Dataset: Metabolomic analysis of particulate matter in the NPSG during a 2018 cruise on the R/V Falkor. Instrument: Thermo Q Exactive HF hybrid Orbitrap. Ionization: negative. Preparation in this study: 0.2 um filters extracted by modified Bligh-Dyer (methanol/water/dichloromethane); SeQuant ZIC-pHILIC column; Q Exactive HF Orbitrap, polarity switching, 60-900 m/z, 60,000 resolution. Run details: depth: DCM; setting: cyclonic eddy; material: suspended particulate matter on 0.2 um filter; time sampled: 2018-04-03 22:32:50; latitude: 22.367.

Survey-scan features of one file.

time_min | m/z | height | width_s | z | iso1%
5.79 | 122.084 | 9.4e4 | 6 | - | -
5.79 | 143.034 | 8.7e4 | 12 | - | -
5.79 | 122.060 | 7.4e4 | 10 | - | -
5.80 | 114.935 | 6.8e5 | 48 | - | -
5.80 | 219.087 | 6.6e5 | 133 | - | -
5.80 | 61.009 | 1.8e5 | 39 | - | -
5.80 | 389.182 | 1.8e5 | 43 | - | -
5.80 | 405.213 | 1.5e5 | 37 | - | -
5.80 | 299.150 | 1.4e5 | 42 | - | -
5.80 | 199.061 | 9.8e4 | 40 | - | -
5.82 | 267.074 | 5.4e5 | 20 | - | -
5.82 | 359.172 | 1.4e5 | 45 | - | -
5.82 | 231.124 | 1.3e5 | 60 | - | -
5.82 | 111.019 | 1.2e5 | 14 | - | -
5.83 | 227.201 | 1.2e5 | 39 | - | -
5.83 | 357.192 | 1.1e5 | 15 | - | -
5.83 | 387.203 | 9.2e4 | 5 | - | -
5.83 | 166.050 | 8.7e4 | 7 | - | -
5.85 | 60.966 | 5.4e5 | 4 | - | -
5.85 | 183.066 | 7.9e4 | 13 | - | -
5.86 | 87.008 | 4.9e5 | 100 | - | -
5.86 | 151.062 | 2.8e5 | 9 | - | -
5.86 | 133.051 | 2.2e5 | 9 | - | -
5.86 | 60.974 | 1.9e5 | 34 | - | -
5.86 | 110.035 | 1.6e5 | 10 | - | -
5.86 | 157.086 | 1.4e5 | 108 | - | -
5.86 | 162.066 | 1.2e5 | 12 | - | -
5.86 | 111.044 | 1.2e5 | 61 | - | -
5.86 | 121.040 | 7.8e4 | 6 | - | -
5.88 | 76.990 | 9.8e4 | 6 | - | -
5.88 | 236.122 | 8.6e4 | 7 | - | -
5.89 | 449.240 | 1.2e5 | 10 | - | -
5.89 | 313.130 | 1.1e5 | 12 | - | -
5.89 | 349.151 | 1.1e5 | 33 | - | -
5.91 | 162.041 | 1.4e5 | 27 | - | -
5.91 | 229.072 | 8.2e4 | 7 | - | -
5.91 | 154.086 | 7.7e4 | 10 | - | -
5.92 | 60.869 | 4.8e5 | 9 | - | -
5.92 | 169.086 | 1.2e5 | 53 | - | -
5.92 | 78.918 | 1.1e5 | 28 | - | -
